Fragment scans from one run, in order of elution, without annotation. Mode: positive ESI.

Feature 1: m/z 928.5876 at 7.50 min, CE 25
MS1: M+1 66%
(81.0700 27);(91.0546 30);(93.0697 25);(95.0857 36);(109.1008 24);(121.1008 22);(131.0852 22);(265.2517 30);(268.9789 29);(286.9897 999);(287.9930 150);(305.0002 39);(337.2722 48);(339.2888 225);(571.1750 24);(572.1750 33);(623.5020 580);(808.4250 112)

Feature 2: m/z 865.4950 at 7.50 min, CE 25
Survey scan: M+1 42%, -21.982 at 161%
(124.9373 12);(142.9480 7);(176.9924 14);(184.0729 18);(198.9743 6);(215.0252 6);(286.9900 11);(373.2114 10);(463.2186 64);(481.2297 53);(509.2032 133);(527.2124 58);(537.2543 6);(583.2394 5);(865.4943 999)

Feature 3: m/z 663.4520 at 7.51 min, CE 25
(86.0967 23);(125.0001 12);(146.9811 10);(184.0729 999);(185.0765 165);(439.2025 82);(495.2649 403);(551.3273 308);(607.3899 188)

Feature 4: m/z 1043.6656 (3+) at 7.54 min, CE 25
(86.0966 447);(104.1071 485);(141.1021 969);(169.0971 974);(379.2343 617);(421.2802 448);(492.3182 929);(605.4018 988);(676.4396 721);(747.4719 520);(1020.3190 562);(1020.6553 549);(1029.1390 756);(1029.6398 999);(1030.1390 531);(1142.7183 511);(1227.7748 601);(1263.2812 501)

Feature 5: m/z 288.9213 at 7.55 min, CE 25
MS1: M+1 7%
(90.9769 999);(127.0391 13);(220.9341 583);(271.1678 18);(288.9222 18)

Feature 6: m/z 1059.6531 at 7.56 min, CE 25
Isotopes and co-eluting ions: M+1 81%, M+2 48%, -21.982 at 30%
(104.1072 7);(184.0737 6);(370.9428 5);(509.2038 5);(568.1843 7);(856.5740 64);(865.5042 10);(1059.6528 999)

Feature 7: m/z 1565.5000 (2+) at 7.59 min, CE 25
(141.1015 76);(214.3964 82);(308.1962 186);(421.2804 192);(492.3156 145);(534.3641 189);(605.4014 276);(606.4018 88);(676.4365 320);(747.4752 288);(775.5175 146);(798.3808 82);(846.5513 242);(847.5433 76);(888.5841 79);(959.6208 159);(1072.7106 80);(1565.4801 999)

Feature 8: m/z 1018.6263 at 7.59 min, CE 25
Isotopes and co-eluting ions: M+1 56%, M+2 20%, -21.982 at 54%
(856.5734 105);(1018.6255 999)

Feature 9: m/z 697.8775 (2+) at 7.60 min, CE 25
(186.0760 148);(204.0863 174);(264.2682 960);(265.2726 118);(283.5723 148);(302.0547 130);(363.0578 141);(381.0702 134);(441.7839 257);(464.1076 122);(514.4586 469);(520.5085 196);(543.3231 999);(543.8245 411);(552.3286 492);(552.8288 250);(566.1381 122);(638.4509 552)

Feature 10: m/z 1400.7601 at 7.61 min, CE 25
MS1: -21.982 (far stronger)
(206.0396 20);(285.0425 36);(308.0711 24);(327.0530 53);(336.0659 256);(704.5408 47);(722.5547 27);(726.5231 17);(744.5339 50);(884.6043 73);(906.5792 54);(1087.6840 999);(1088.6880 46);(1109.6613 29);(1179.6703 82);(1197.6685 21);(1382.7502 109);(1400.7610 362)

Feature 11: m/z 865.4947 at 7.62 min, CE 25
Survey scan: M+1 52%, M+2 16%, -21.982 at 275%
(124.9370 8);(176.9912 9);(184.0730 102);(185.0759 15);(286.9893 30);(463.2186 239);(481.2290 24);(509.2029 754);(527.2134 35);(865.4935 999)

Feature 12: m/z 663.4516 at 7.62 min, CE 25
(86.0967 23);(184.0729 999);(185.0765 120);(439.2024 74);(495.2648 391);(551.3274 301);(607.3896 184);(663.4539 40)

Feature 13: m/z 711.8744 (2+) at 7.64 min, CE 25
(86.0968 19);(146.9815 14);(184.0729 999);(226.0679 10);(336.0659 77);(529.4204 18);(570.4555 18);(653.4175 17);(702.8624 11);(711.8751 104);(1087.6831 55);(1088.6880 28)

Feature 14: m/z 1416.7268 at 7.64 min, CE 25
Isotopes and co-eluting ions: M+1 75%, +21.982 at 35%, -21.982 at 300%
(283.0098 389);(301.0207 209);(343.0304 357);(352.0382 228);(484.0740 165);(486.0879 104);(504.0997 136);(574.1034 282);(884.5972 99);(922.5481 623);(959.5004 134);(1087.6841 999);(1088.6893 286);(1103.6611 225);(1125.6278 327);(1195.6298 106);(1213.6495 443);(1416.7299 516)

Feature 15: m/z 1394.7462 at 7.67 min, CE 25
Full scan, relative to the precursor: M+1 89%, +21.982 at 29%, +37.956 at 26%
(261.0276 226);(279.0382 331);(302.0537 60);(321.0482 119);(380.2466 69);(464.1070 455);(542.2991 597);(644.3303 49);(662.3386 41);(780.5271 47);(847.4047 29);(882.5559 38);(900.5707 213);(1037.6183 102);(1087.6841 275);(1103.6564 999);(1173.6428 29);(1394.7487 127)

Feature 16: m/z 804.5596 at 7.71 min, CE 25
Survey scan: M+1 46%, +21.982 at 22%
(86.0967 46);(124.9996 15);(184.0728 999);(293.2261 12);(311.2343 12);(312.2391 11);(339.2885 68);(340.2922 58);(385.2715 21);(386.2768 21);(621.5015 43);(745.4883 19);(786.5136 14);(804.5482 62)

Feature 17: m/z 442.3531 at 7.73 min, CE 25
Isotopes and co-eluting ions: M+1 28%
(90.9767 8);(91.0545 112);(245.2007 12);(350.2907 99);(442.3531 999)

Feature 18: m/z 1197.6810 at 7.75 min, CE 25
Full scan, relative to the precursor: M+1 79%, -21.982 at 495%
(104.1071 19);(132.9869 55);(226.0678 36);(285.0417 23);(318.0545 17);(327.0535 23);(336.0658 999);(354.0732 12);(514.4586 10);(704.5403 32);(722.5478 25);(744.5380 28);(866.5894 14);(884.6050 497);(885.6111 15);(906.5881 17);(1179.6725 168);(1197.6816 593)

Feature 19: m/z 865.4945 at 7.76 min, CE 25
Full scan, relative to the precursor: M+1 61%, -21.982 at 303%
(86.0964 14);(104.1073 22);(184.0729 145);(185.0762 14);(213.8445 17);(286.9896 12);(463.2186 866);(481.2296 14);(509.2030 849);(527.2161 10);(682.5087 9);(697.5286 10);(791.4512 15);(847.4854 15);(865.4937 999)

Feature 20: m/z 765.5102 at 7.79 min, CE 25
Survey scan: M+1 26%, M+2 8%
(86.0968 155);(104.1071 37);(146.9815 82);(184.0730 188);(185.0765 24);(232.9657 10);(273.9677 17);(274.0297 56);(291.9787 12);(292.0395 73);(474.4680 16);(484.4483 43);(492.4768 15);(514.4586 756);(638.4503 999);(676.4173 11);(697.5237 837)

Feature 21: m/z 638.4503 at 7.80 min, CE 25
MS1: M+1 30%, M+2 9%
(146.9814 179);(474.4658 34);(492.4766 22);(514.4581 999);(638.4500 548)

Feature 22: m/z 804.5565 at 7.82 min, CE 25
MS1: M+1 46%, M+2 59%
(86.0968 40);(104.1071 11);(124.9996 17);(184.0728 999);(339.2888 37);(340.2917 34);(386.2769 10);(621.4836 14);(804.5483 49)

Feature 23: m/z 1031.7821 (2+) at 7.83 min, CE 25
(86.0968 198);(104.1071 251);(184.0729 143);(198.0886 154);(448.7816 144);(474.4661 180);(492.4768 258);(493.4812 67);(664.9779 230);(665.4824 157);(694.5154 999);(695.0175 797);(695.5193 220);(786.0464 58);(786.5529 69);(837.4819 371);(838.4825 122);(1031.7832 503)

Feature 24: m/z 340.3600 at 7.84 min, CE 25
(81.0703 5);(83.0860 6);(88.0761 10);(95.0857 7);(97.1015 6);(102.0915 7);(340.3565 999)

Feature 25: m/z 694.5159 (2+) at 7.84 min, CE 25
(86.0968 181);(184.0728 212);(252.2319 45);(280.2632 66);(387.2881 56);(448.7809 168);(449.2836 42);(474.4660 334);(475.4684 71);(492.4767 387);(493.4787 77);(654.4146 76);(664.9789 292);(665.4797 208);(694.5156 999);(778.4069 62);(837.4807 517);(838.4844 149)

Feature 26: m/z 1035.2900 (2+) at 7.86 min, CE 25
(86.0967 184);(104.1072 83);(146.9812 60);(184.0730 72);(198.0884 29);(450.2964 26);(514.4587 457);(515.4626 146);(638.4504 786);(639.4528 292);(640.4571 32);(697.0087 26);(697.5235 999);(697.9901 27);(698.5271 412);(699.5262 61);(1372.0350 40);(1373.0583 48)

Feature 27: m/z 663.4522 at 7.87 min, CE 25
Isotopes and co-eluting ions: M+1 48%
(81.0697 12);(86.0965 12);(184.0730 415);(185.0762 58);(383.1384 22);(439.2028 194);(495.2646 999);(539.4435 22);(551.3271 740);(555.3196 12);(607.3898 462);(663.4490 143)

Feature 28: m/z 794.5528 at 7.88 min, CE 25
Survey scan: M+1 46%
(86.0968 61);(104.1072 27);(124.9998 15);(146.9816 16);(184.0729 999);(185.0764 23);(222.0883 56);(341.1214 18);(354.1310 27);(450.2968 19);(495.4385 38);(521.4551 21);(536.3318 14);(550.3473 23);(577.5157 25);(611.4659 14);(650.4380 18);(735.4470 23)

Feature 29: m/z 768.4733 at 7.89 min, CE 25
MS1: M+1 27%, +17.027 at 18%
(86.0968 142);(95.0857 10);(104.1071 11);(146.9814 490);(184.0730 140);(185.0760 20);(186.0772 10);(211.2047 18);(413.2055 23);(450.2962 21);(495.4398 206);(517.4213 400);(641.4135 461);(644.4656 19);(700.4870 999);(709.4157 11);(768.4844 21)

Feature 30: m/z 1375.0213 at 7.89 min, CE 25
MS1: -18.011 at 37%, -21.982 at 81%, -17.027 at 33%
(86.0967 239);(104.1071 30);(146.9815 298);(198.0887 60);(204.0862 54);(495.4398 103);(514.4586 699);(515.4625 30);(517.4215 223);(638.4503 965);(639.4545 43);(640.4576 26);(641.4130 271);(697.5240 999);(698.5291 46);(699.5311 33);(700.4870 634);(1375.0256 96)

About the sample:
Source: Homo sapiens
Instrument: ABI Sciex 6600 TripleTOF
Genotype: wild type
Strain: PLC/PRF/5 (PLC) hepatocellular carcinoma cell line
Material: Cultured cells
This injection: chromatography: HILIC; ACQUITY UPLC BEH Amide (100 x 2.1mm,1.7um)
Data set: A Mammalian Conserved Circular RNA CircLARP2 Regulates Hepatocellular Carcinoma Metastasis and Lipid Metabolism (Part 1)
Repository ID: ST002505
